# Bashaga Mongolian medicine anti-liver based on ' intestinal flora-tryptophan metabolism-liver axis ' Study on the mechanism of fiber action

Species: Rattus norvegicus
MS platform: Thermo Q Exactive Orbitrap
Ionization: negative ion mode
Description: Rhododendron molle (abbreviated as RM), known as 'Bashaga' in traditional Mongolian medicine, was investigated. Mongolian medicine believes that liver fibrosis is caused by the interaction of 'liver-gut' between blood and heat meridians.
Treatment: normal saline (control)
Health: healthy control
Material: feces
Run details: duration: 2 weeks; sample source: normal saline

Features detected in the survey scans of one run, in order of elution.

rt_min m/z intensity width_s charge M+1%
5.29 515.3040 9.3e4 22 - -
5.29 477.2674 9.2e4 9 - -
5.29 122.0347 9.1e4 15 - -
5.29 445.2958 9.0e4 22 - -
5.29 457.2810 8.5e4 15 - -
5.29 134.0349 8.4e4 11 - -
5.29 527.1870 8.3e4 6 - -
5.29 136.8620 8.3e4 17 - -
5.29 148.0506 8.0e4 15 - -
5.29 572.3443 7.9e4 9 - -
5.29 392.2296 7.8e4 11 - -
5.29 493.3531 7.5e4 11 - -
5.29 499.3065 7.2e4 9 - -
5.29 541.2838 6.7e4 9 - -
5.29 556.2068 6.5e4 11 - -
5.29 137.0343 6.3e4 13 - -
5.29 521.3117 6.2e4 15 - -
5.29 125.0344 6.1e4 11 - -
5.29 401.2000 6.0e4 9 - -
5.29 423.2752 5.9e4 11 - -
5.29 225.0553 5.9e4 15 - -
5.29 659.3182 5.8e4 15 - -
5.29 356.0473 5.7e4 17 - -
5.29 551.2678 5.6e4 9 - -
5.29 541.2119 5.5e4 9 - -
5.29 557.3689 5.3e4 24 - -
5.29 481.3173 5.2e4 15 - -
5.29 478.3257 5.2e4 17 - -
5.29 360.7147 5.1e4 57 - -
5.29 655.4417 5.1e4 22 - -
5.29 270.7783 4.9e4 11 - -
5.29 569.3150 4.5e4 9 - -
5.29 375.1846 4.5e4 11 - -
5.29 551.3049 4.4e4 20 - -
5.29 335.1868 4.3e4 9 - -
5.29 132.0556 4.2e4 11 - -
5.29 587.3254 3.9e4 11 - -
5.29 171.0657 2.9e4 15 - -
5.29 329.0283 2.6e4 9 - -
5.29 539.3232 2.6e4 13 - -
5.29 228.7984 2.3e4 48 - -
5.29 131.0349 2.1e4 24 - -
5.29 231.8942 1.8e4 24 - -
5.33 497.3489 1.8e5 13 1 41
5.33 535.2204 1.8e5 11 - -
5.33 449.3275 1.4e5 13 1 35
5.33 605.2030 1.4e5 11 - -
5.33 683.1459 1.3e5 13 1 45
5.33 897.4851 6.5e4 13 - -
5.33 700.1355 5.0e4 9 - -
5.33 622.1927 3.5e4 13 - -
5.36 491.3016 1.5e5 11 1 25
5.36 269.1759 1.1e5 15 - -
5.36 449.2915 6.7e4 15 - -
5.36 505.3538 5.9e4 17 1 22
5.36 177.0913 5.8e4 11 - -
5.36 285.2071 4.7e4 15 - -
5.36 119.9457 4.4e4 41 - -
5.36 727.2386 4.0e4 9 - -
5.36 403.2852 3.4e4 11 - -
5.36 248.9216 3.1e4 137 - -
5.36 116.0241 3.0e4 41 - -
5.36 397.2595 2.6e4 26 - -
5.40 721.4294 2.3e5 20 1 41
5.40 327.2177 2.0e5 11 - -
5.40 459.1792 1.5e5 9 - -
5.40 503.3385 8.6e4 15 - -
5.40 656.3298 5.2e4 11 - -
5.40 357.2648 4.8e4 11 - -
5.40 197.7978 4.1e4 46 - -
5.40 598.3294 3.4e4 17 - -
5.40 409.2595 2.8e4 22 - -
5.40 215.9933 1.2e4 24 - -
5.43 631.3267 3.3e5 9 - -
5.43 593.1302 3.0e5 9 1 42
5.43 124.8900 2.7e5 92 - -
5.43 680.3279 2.0e5 9 - -
5.43 921.4848 1.8e5 9 - -
5.43 501.3225 1.1e5 11 - -
5.43 407.2108 9.2e4 11 - -
5.43 497.2944 8.5e4 11 - -
5.43 487.1740 7.7e4 17 - -
5.43 698.9102 3.9e4 33 - -
5.43 188.8607 2.6e4 68 - -
5.47 375.1941 6.5e4 9 - -
5.47 549.2530 4.9e4 11 - -
5.47 591.3187 4.7e4 20 - -
5.47 481.2654 3.5e4 9 - -
5.47 499.3269 2.0e4 17 - -
5.51 486.2610 8.6e4 9 - -
5.51 489.3585 8.0e4 13 1 25
5.51 403.2490 6.0e4 15 - -
5.51 519.2786 5.6e4 11 - -
5.51 241.7577 5.4e4 30 - -
5.51 657.4576 3.2e4 15 - -
5.51 243.1963 3.1e4 48 - -
5.51 516.3078 2.7e4 13 - -
5.51 185.9253 2.4e4 11 - -
5.51 135.0440 1.1e4 20 - -
5.54 407.2803 2.2e5 11 - -
5.54 309.2071 1.3e5 13 - -
5.54 171.0191 1.1e5 324 - -
5.54 451.2162 5.8e4 11 - -
5.54 457.2955 4.9e4 9 - -
5.54 122.0235 4.7e4 59 - -
5.54 349.2150 4.3e4 13 - -
5.54 529.2418 3.9e4 11 - -
5.54 524.3506 3.2e4 13 - -
5.54 241.9111 2.5e4 24 - -
5.54 184.9015 2.5e4 30 - -
5.54 170.8699 2.2e4 26 - -
5.54 126.8798 1.9e4 72 - -
5.58 499.3067 3.8e5 9 1 31
5.58 221.1542 2.8e5 9 - -
5.58 457.2573 2.8e5 11 1 32
5.58 307.1914 2.6e5 9 - -
5.58 454.0174 1.5e5 7 - -
5.58 456.0143 1.3e5 7 - -
5.58 279.1601 1.1e5 11 - -
5.58 339.1998 9.1e4 91 - -
5.58 474.2472 8.6e4 7 - -
5.58 361.1637 8.0e4 7 - -
5.58 578.1819 7.2e4 13 - -
5.58 891.4739 7.2e4 9 - -
5.58 553.3199 6.6e4 11 - -
5.58 393.1010 6.3e4 7 - -
5.58 365.2332 5.7e4 15 - -
5.58 251.2016 5.2e4 11 - -
5.58 471.2419 4.4e4 9 - -
5.58 355.2490 4.4e4 20 - -
5.58 525.2882 4.2e4 15 - -
5.58 475.3428 3.7e4 20 - -
5.58 489.2858 3.2e4 13 - -
5.58 187.0968 2.9e4 13 - -
5.58 128.0340 1.1e4 22 - -
5.62 550.1115 1.2e5 13 1 30
5.62 463.3430 7.0e4 13 1 28
5.62 681.1294 4.2e4 11 - -
5.65 513.3434 5.4e4 13 - -
5.65 323.1864 2.2e4 9 - -
5.65 287.1689 2.2e4 9 - -
5.65 507.2962 2.1e4 15 - -
5.69 387.2542 2.8e5 9 - -
5.69 438.1030 1.4e5 13 - -
5.69 440.1002 9.4e4 7 - -
5.69 381.2262 8.9e4 9 - -
5.69 207.1384 5.1e4 17 - -
5.69 386.2909 4.8e4 9 - -
5.69 361.2050 4.2e4 15 - -
5.69 567.2986 2.6e4 9 - -
5.69 261.1494 2.1e4 15 - -
5.69 159.8591 2.0e4 17 - -
5.69 441.2853 2.0e4 11 - -
5.69 541.2831 2.0e4 17 - -
5.72 482.2872 2.3e5 13 1 26
5.72 371.1535 1.7e5 9 - -
5.72 485.3272 1.5e5 9 - -
5.72 413.1632 1.0e5 9 - -
5.72 465.2972 8.0e4 11 - -
5.76 437.2909 4.1e5 17 1 26
5.76 539.3045 1.2e5 13 - -
5.76 383.2420 9.9e4 13 - -
5.76 415.1785 5.0e4 9 - -
5.76 369.1733 4.9e4 11 - -
5.76 440.1190 4.9e4 11 - -
5.76 505.3176 4.4e4 15 - -
5.76 325.1656 4.1e4 26 - -
5.76 442.1159 3.0e4 9 - -
5.76 359.2258 2.9e4 11 - -
5.76 279.8484 2.8e4 17 - -
5.76 299.8243 2.2e4 26 - -
5.76 245.9035 1.7e4 17 - -
5.80 495.2788 1.6e5 11 1 34
5.80 351.1847 8.0e4 15 - -
5.80 293.2121 6.8e4 11 - -
5.80 479.3379 3.5e4 33 - -
5.80 169.8866 2.1e4 37 - -
5.83 505.3535 1.3e5 11 - -
5.83 470.0125 1.0e5 9 - -
5.83 472.0093 8.7e4 9 - -
5.83 211.1334 8.3e4 22 - -
5.83 537.2156 6.4e4 15 - -
5.83 461.3276 6.4e4 30 1 36
5.83 483.2767 2.7e4 11 - -
5.83 477.2853 2.2e4 50 - -
5.83 162.8925 1.7e4 30 - -
5.87 536.3229 3.0e5 9 - -
5.87 491.2100 2.4e5 13 1 18
5.87 487.1739 2.2e5 9 - -
5.87 495.3330 1.6e5 17 1 32
5.87 459.2733 1.4e5 13 1 39
5.87 552.1273 1.1e5 9 - -
5.87 554.1229 9.5e4 9 - -
5.87 541.3160 9.0e4 9 - -
5.87 534.1919 6.8e4 13 - -
5.87 516.1500 6.5e4 9 - -
5.87 531.2997 5.8e4 9 - -
5.87 427.2619 5.8e4 9 - -
5.87 743.3326 5.2e4 7 - -
5.87 637.1397 4.9e4 9 - -
5.87 357.2647 4.1e4 15 - -
5.87 220.8340 3.8e4 13 - -
5.87 637.4314 3.3e4 33 - -
5.87 379.2489 3.1e4 20 - -
5.87 281.1756 3.0e4 15 - -
5.87 549.2525 2.8e4 15 - -
5.87 411.2747 1.0e4 20 - -
5.91 449.3274 2.7e5 17 1 30
5.91 128.0090 2.7e5 120 - -
5.91 468.2731 2.0e5 11 1 21
5.91 509.2245 2.0e5 13 1 20
5.91 492.2343 2.0e5 13 - -
5.91 524.1716 1.9e5 11 - -
5.91 487.3433 9.7e4 15 - -
5.91 417.2284 6.6e4 13 1 35
5.91 287.2227 5.3e4 15 - -
5.91 227.2006 4.3e4 9 - -
5.91 197.8171 2.6e4 15 - -
5.91 340.2032 2.4e4 35 - -
5.91 357.2284 2.4e4 9 - -
5.91 212.9873 1.9e4 9 - -
5.91 174.9327 1.0e4 24 - -
5.94 389.2698 2.4e5 11 - -
5.94 699.4125 2.5e4 20 - -
5.94 257.2121 1.9e4 28 - -
5.94 383.9571 1.8e4 33 - -
5.94 404.2480 1.6e4 11 - -
5.94 256.8218 1.6e4 30 - -
5.98 377.2698 9.7e4 7 - -
5.98 537.3435 6.4e4 24 1 25
5.98 221.8420 6.2e4 61 - -
5.98 479.3743 2.8e4 20 - -
5.98 551.3042 2.5e4 33 - -
5.98 467.3016 2.4e4 39 - -
5.98 341.2331 2.2e4 15 - -
5.98 407.2438 2.0e4 22 - -
6.02 485.3275 1.9e5 9 1 43
6.02 209.9485 1.5e5 57 1 14
6.02 225.9262 1.2e5 72 - -
6.02 259.8162 8.4e4 113 - -
6.02 389.2006 7.3e4 9 - -
6.02 333.2073 5.0e4 17 - -
6.02 180.8303 4.8e4 94 - -
6.02 521.3485 4.6e4 11 - -
6.02 499.3084 4.3e4 20 - -
6.02 465.2314 3.0e4 13 - -
6.02 268.7790 2.7e4 17 - -
6.02 425.2905 2.5e4 20 - -
6.02 513.3431 2.4e4 17 - -
6.02 351.2178 2.3e4 30 - -
6.02 225.8969 2.2e4 31 - -
6.02 239.7602 2.2e4 15 - -
6.02 231.9432 1.7e4 37 - -
6.02 178.9227 9.3e3 15 - -
6.05 643.3232 1.1e5 9 - -
6.05 626.3330 9.2e4 11 - -
6.05 343.2854 6.1e4 9 - -
6.05 489.3220 4.8e4 15 - -
6.05 215.9933 1.8e4 41 - -
6.05 653.4268 9.6e3 17 - -
6.09 407.3278 1.8e5 9 - -
6.09 265.2174 1.3e5 11 - -
6.09 474.2626 9.3e4 9 - -
6.09 465.3218 7.3e4 9 - -
6.09 569.3133 3.6e4 15 - -
6.09 279.8610 3.6e4 33 - -
6.09 659.3180 3.5e4 11 - -
6.09 618.3034 3.5e4 11 - -
6.09 537.3793 2.1e4 43 - -
6.09 310.8647 1.2e4 35 - -
6.12 283.1914 9.4e4 9 - -
6.12 523.2401 8.5e4 7 - -
6.12 538.1875 8.4e4 9 - -
6.12 469.2959 8.0e4 9 - -
6.12 320.8862 7.9e4 87 - -
6.12 379.2105 4.9e4 15 - -
6.12 423.2751 4.0e4 30 - -
6.12 511.2733 4.0e4 13 - -
6.12 527.3042 3.3e4 15 - -
6.12 259.8775 2.7e4 24 - -
6.12 375.2203 2.5e4 15 - -
6.12 223.2063 1.2e4 9 - -
6.16 523.3097 1.3e5 9 - -
6.16 562.3147 8.3e4 7 - -
6.16 363.2179 7.9e4 9 - -
6.16 249.1131 5.5e4 9 - -
6.16 411.1477 5.3e4 13 - -
6.16 457.2970 4.1e4 33 - -
6.16 123.8934 2.9e4 57 - -
6.16 211.9208 2.7e4 30 - -
6.16 571.7087 2.3e4 24 - -
6.16 515.7735 1.6e4 28 - -
6.16 163.0220 1.5e4 26 - -
6.16 507.3688 1.5e4 13 - -
6.20 387.2539 1.3e5 11 - -
6.20 433.2593 1.0e5 11 - -
6.20 445.2960 9.0e4 15 1 36
6.20 475.3433 5.8e4 52 - -
6.20 223.1335 3.9e4 9 - -
6.20 449.2673 3.8e4 48 - -
6.20 405.2310 3.1e4 9 - -
6.20 469.3156 2.6e4 11 - -
6.20 144.0444 2.2e4 59 - -
6.20 326.9032 1.9e4 59 - -
6.20 451.3060 1.7e4 35 - -
6.20 171.0656 1.4e4 15 - -
6.23 639.4474 6.6e4 61 - -
6.23 491.3379 5.5e4 67 - -
6.23 586.3143 2.8e4 15 - -
6.23 381.9600 2.5e4 15 - -
6.23 389.3102 2.2e4 11 - -
6.23 188.9412 2.1e4 46 - -
6.23 218.9228 2.1e4 22 - -
6.23 343.8201 1.8e4 39 - -
6.23 279.8483 1.8e4 13 - -
6.23 195.8947 1.3e4 24 - -
6.27 621.4003 2.2e5 9 - -
6.27 447.3117 1.1e5 11 - -
6.27 325.8542 9.4e4 141 - -
6.27 459.3118 8.5e4 28 - -
6.27 377.2099 6.9e4 9 - -
6.27 413.1632 5.4e4 17 - -
6.27 381.2261 4.3e4 15 - -
6.27 209.9184 3.0e4 39 - -
6.27 228.8207 1.0e4 13 - -
6.30 455.3168 1.3e5 9 - -
6.30 468.2364 1.2e5 11 - -
6.30 331.1916 8.9e4 11 - -
6.30 215.1648 5.7e4 11 - -
6.30 123.0075 4.3e4 67 - -
6.30 325.2019 3.5e4 17 - -
6.30 801.3741 3.5e4 13 - -
6.30 433.2729 2.4e4 15 - -
6.30 296.8385 2.2e4 26 - -
6.30 425.7789 2.0e4 26 - -
6.30 233.9303 1.9e4 24 - -
6.30 480.7939 1.9e4 35 - -
6.34 287.2228 5.2e4 20 - -
6.34 145.9225 3.8e4 11 - -
6.34 288.1219 3.4e4 50 - -
6.34 148.9417 2.7e4 48 - -
6.34 207.1020 2.6e4 52 - -
6.34 165.0547 1.5e4 39 - -
6.38 455.2475 2.5e5 13 1 25
6.38 482.3277 1.4e5 9 1 39
6.38 309.2073 1.0e5 11 - -
6.38 618.1735 1.0e5 9 - -
6.38 467.2470 9.7e4 11 - -
6.38 435.2755 8.6e4 17 - -
6.38 177.8439 6.6e4 9 - -
6.38 112.9980 5.8e4 209 - -
6.38 307.1915 5.8e4 11 - -
6.38 489.1950 4.5e4 11 - -
6.38 130.0399 2.9e4 28 - -
6.38 268.7791 2.8e4 26 - -
6.41 525.3201 2.0e5 9 - -
6.41 603.2617 1.2e5 11 1 43
6.41 266.1034 1.1e5 7 - -
6.41 482.2937 7.7e4 13 - -
6.41 469.2961 7.7e4 11 - -
6.41 538.3149 7.2e4 11 - -
6.41 305.8606 5.8e4 50 - -
6.41 477.3584 5.7e4 13 - -
6.41 550.1877 5.4e4 9 - -
6.41 537.3246 4.1e4 13 - -
6.41 539.3588 4.1e4 28 - -
6.41 145.9406 4.1e4 48 - -
6.41 109.5655 3.8e4 17 - -
6.41 340.8358 2.0e4 22 - -
6.41 115.0388 1.6e4 65 - -
6.41 112.0028 1.4e4 22 - -
6.41 134.0348 1.2e4 13 - -
6.45 505.3537 4.2e5 9 1 35
6.45 759.4318 2.1e5 6 1 47
6.45 620.1905 1.5e5 6 - -
6.45 262.8582 1.3e5 78 - -
6.45 622.1862 1.2e5 11 - -
6.45 584.2128 1.1e5 9 - -
6.45 507.3325 9.3e4 15 1 46
6.45 387.2542 6.5e4 9 - -
6.45 487.3430 5.7e4 17 - -
6.45 425.2907 5.4e4 39 - -
6.45 611.2298 4.1e4 9 - -
6.45 243.7550 2.9e4 20 - -
6.45 211.9461 2.8e4 26 - -
6.45 396.7885 2.4e4 9 - -
6.49 482.2523 8.8e4 11 - -
6.49 424.7834 7.2e4 59 - -
6.49 147.9410 6.8e4 52 - -
6.49 449.2910 6.1e4 11 - -
6.49 341.8363 5.7e4 26 - -
6.49 411.2156 5.6e4 9 - -
6.49 371.1713 5.5e4 6 - -
6.49 191.9279 3.4e4 28 - -
6.49 448.3150 2.7e4 26 - -
6.49 344.8646 2.7e4 24 - -
6.49 325.1661 2.2e4 20 - -
6.49 369.8430 1.9e4 26 - -
6.49 169.8867 1.8e4 22 - -
6.52 445.2960 1.8e5 11 - -
